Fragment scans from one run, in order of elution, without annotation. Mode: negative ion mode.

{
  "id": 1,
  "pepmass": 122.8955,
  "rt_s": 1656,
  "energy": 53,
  "data": [[51.551, 25], [54.318, 31], [59.178, 29], [59.334, 30], [61.422, 33], [71.497, 34], [86.961, 43], [91.990, 100], [92.070, 33]]
}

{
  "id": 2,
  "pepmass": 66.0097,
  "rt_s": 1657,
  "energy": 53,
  "data": [[54.517, 2], [66.010, 100]]
}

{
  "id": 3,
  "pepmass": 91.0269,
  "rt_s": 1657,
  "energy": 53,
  "data": [[54.224, 95], [63.417, 82], [80.492, 94], [82.094, 100]]
}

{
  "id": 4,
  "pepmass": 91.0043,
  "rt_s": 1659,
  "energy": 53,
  "data": [[65.381, 87], [72.097, 100], [82.290, 94]]
}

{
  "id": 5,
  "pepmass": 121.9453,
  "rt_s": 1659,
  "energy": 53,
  "data": [[61.988, 100]]
}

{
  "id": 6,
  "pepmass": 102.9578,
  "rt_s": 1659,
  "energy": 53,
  "data": [[50.158, 34], [61.320, 37], [61.988, 100], [62.422, 33], [72.493, 34], [98.247, 37], [98.457, 37]]
}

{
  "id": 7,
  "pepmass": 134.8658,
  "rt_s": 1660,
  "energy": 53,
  "data": [[65.014, 37], [66.010, 14], [90.088, 9], [91.991, 12], [92.026, 62], [134.867, 100]]
}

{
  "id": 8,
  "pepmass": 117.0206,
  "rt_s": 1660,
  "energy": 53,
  "data": [[73.026, 14], [73.030, 100], [96.888, 17], [99.927, 75]]
}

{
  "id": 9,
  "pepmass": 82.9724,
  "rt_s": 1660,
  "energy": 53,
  "data": [[57.811, 86], [69.945, 100]]
}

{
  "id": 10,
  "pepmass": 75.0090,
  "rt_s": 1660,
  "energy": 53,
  "data": [[52.623, 11], [53.680, 12], [75.009, 100]]
}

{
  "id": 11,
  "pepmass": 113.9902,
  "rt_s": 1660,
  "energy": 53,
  "data": [[65.935, 39], [68.996, 100], [69.055, 42], [69.999, 77]]
}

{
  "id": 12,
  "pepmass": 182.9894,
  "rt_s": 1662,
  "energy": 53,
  "data": [[68.996, 100], [112.987, 26]]
}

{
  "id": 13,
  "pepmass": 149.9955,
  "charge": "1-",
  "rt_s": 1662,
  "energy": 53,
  "data": [[57.143, 15], [61.689, 15], [80.384, 21], [106.006, 37], [113.370, 18], [122.001, 22], [134.410, 16], [149.995, 100]]
}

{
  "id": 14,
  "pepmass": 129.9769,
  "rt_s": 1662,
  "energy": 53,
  "data": [[61.988, 100]]
}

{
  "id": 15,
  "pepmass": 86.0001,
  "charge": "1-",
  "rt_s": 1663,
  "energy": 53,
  "data": [[55.714, 8], [57.716, 9], [58.757, 7], [72.546, 8], [74.043, 8], [74.532, 8], [77.440, 9], [86.000, 100]]
}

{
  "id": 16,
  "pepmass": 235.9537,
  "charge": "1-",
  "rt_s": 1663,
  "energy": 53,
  "data": [[61.988, 100], [91.990, 5]]
}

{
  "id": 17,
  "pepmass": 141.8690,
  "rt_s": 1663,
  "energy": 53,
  "data": [[56.761, 42], [62.128, 39], [64.467, 38], [69.427, 40], [71.142, 42], [73.767, 38], [81.491, 37], [82.348, 37], [83.113, 38], [91.989, 49], [141.869, 100]]
}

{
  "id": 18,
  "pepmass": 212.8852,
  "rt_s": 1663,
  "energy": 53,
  "data": [[57.050, 7], [61.988, 81], [62.047, 9], [120.900, 100], [184.903, 18]]
}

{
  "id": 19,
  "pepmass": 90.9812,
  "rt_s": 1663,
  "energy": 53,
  "data": [[68.909, 99], [73.362, 100], [79.332, 87], [79.378, 92], [80.097, 89]]
}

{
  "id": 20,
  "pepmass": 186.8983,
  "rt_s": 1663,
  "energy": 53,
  "data": [[61.988, 100], [91.991, 6], [122.896, 41], [166.176, 4], [186.898, 7]]
}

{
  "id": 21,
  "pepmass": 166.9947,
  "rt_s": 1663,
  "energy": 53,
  "data": [[50.756, 15], [50.758, 18], [68.996, 100], [70.179, 23], [70.343, 22], [72.720, 19], [78.526, 23], [81.376, 19], [91.990, 35], [96.312, 20], [112.779, 21], [118.963, 19]]
}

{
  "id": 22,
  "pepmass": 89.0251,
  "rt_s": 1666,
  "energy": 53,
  "data": [[61.865, 4], [76.761, 4], [89.025, 100]]
}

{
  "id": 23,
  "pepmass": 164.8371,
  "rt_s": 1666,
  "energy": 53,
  "data": [[61.988, 15], [76.011, 6], [91.990, 7], [113.853, 6], [120.848, 6], [164.837, 100]]
}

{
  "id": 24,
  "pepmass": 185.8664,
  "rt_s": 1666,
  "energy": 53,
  "data": [[57.976, 8], [61.988, 100], [70.908, 5], [109.877, 6], [119.845, 7], [139.874, 70], [157.885, 41]]
}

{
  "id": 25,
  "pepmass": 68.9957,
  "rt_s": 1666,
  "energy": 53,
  "data": [[57.452, 100], [60.532, 82], [62.556, 80]]
}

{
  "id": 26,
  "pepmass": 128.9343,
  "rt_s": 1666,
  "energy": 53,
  "data": [[59.544, 17], [70.734, 17], [84.944, 100], [94.024, 15], [103.676, 17]]
}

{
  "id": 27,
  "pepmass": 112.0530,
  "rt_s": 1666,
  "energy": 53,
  "data": [[62.971, 11], [76.916, 13], [112.053, 100]]
}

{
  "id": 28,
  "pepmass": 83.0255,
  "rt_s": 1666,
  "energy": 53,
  "data": [[56.460, 18], [70.212, 15], [83.026, 100]]
}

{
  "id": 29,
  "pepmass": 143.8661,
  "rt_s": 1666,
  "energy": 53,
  "data": [[52.122, 49], [65.458, 59], [73.929, 49], [79.102, 65], [91.991, 100], [101.765, 65], [123.379, 52]]
}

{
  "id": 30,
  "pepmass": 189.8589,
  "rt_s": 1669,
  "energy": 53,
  "data": [[61.988, 100], [143.866, 60], [161.877, 38], [189.859, 6]]
}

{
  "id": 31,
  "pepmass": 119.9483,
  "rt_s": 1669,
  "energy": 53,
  "data": [[61.988, 100]]
}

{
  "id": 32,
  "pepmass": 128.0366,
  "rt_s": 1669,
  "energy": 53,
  "data": [[61.735, 17], [67.223, 14], [90.145, 15], [128.037, 100]]
}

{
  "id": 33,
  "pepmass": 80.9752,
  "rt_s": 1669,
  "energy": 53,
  "data": [[54.117, 86], [59.542, 87], [64.344, 100], [69.881, 86], [78.429, 82]]
}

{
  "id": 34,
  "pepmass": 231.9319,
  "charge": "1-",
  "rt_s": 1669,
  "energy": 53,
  "data": [[61.988, 100], [99.927, 16]]
}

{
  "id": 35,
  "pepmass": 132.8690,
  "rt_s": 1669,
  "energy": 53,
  "data": [[63.895, 6], [68.996, 100], [71.014, 23], [91.989, 16], [112.987, 26], [115.005, 30], [132.869, 84]]
}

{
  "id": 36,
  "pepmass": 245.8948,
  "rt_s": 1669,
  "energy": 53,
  "data": [[61.988, 100]]
}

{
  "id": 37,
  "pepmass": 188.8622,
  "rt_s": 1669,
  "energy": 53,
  "data": [[52.008, 5], [61.988, 100], [124.893, 16], [132.835, 6], [142.870, 27], [160.881, 12], [182.788, 8]]
}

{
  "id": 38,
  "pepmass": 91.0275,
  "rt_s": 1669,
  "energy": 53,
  "data": [[51.849, 75], [54.319, 92], [60.382, 85], [69.345, 100], [77.086, 88]]
}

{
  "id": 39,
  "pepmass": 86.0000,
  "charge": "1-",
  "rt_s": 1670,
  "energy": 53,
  "data": [[54.854, 98], [63.897, 80], [66.587, 76], [69.755, 81], [72.003, 100], [78.754, 87]]
}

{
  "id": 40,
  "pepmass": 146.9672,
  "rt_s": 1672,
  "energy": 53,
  "data": [[61.988, 100]]
}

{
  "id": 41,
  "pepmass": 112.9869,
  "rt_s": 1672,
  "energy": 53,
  "data": [[68.996, 100], [112.987, 6]]
}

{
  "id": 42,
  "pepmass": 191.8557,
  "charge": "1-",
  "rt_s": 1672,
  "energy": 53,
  "data": [[61.988, 100], [145.864, 56], [163.874, 35]]
}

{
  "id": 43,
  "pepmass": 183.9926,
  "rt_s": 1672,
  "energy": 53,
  "data": [[57.976, 8], [68.996, 100], [69.999, 46], [91.989, 5], [91.993, 4], [112.987, 10], [113.990, 21]]
}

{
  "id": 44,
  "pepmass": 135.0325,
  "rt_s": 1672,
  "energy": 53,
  "data": [[65.015, 48], [66.010, 15], [89.025, 18], [92.014, 15], [92.026, 100], [124.968, 12], [135.033, 61]]
}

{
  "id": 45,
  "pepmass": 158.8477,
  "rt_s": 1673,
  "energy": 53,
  "data": [[61.988, 23], [64.895, 21], [91.992, 38], [98.035, 27], [158.848, 100]]
}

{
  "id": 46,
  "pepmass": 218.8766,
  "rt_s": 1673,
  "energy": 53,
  "data": [[61.988, 100], [68.996, 15], [91.989, 10], [154.949, 38], [172.959, 9]]
}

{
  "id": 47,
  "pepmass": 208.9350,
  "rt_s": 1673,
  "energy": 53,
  "data": [[53.954, 39], [61.989, 62], [91.991, 100], [173.200, 54], [193.183, 46], [206.148, 57]]
}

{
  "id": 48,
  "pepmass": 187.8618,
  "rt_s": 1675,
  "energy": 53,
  "data": [[61.988, 100], [141.869, 68], [159.880, 44], [187.862, 8]]
}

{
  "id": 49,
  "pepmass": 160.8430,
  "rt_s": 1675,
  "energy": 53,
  "data": [[50.202, 1], [67.196, 1], [80.197, 1], [97.828, 1], [142.246, 1], [156.503, 2], [160.843, 100]]
}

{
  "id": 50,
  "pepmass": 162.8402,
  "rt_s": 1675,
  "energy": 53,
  "data": [[56.719, 2], [61.988, 38], [74.536, 2], [77.317, 2], [78.324, 2], [88.754, 2], [91.992, 2], [103.744, 2], [162.840, 100]]
}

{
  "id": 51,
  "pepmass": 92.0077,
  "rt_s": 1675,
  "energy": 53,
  "data": [[61.451, 100]]
}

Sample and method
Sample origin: Mus musculus
Mass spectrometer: Thermo Q Exactive Orbitrap
Preparation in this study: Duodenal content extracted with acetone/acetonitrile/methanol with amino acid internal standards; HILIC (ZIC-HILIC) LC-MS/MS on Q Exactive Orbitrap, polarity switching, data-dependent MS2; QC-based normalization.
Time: 4 h after injection
Material: duodenum intestinal content
Treatment: vehicle (saline)
Run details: sample source: Intestinal content; treatment group: Vehicle
Data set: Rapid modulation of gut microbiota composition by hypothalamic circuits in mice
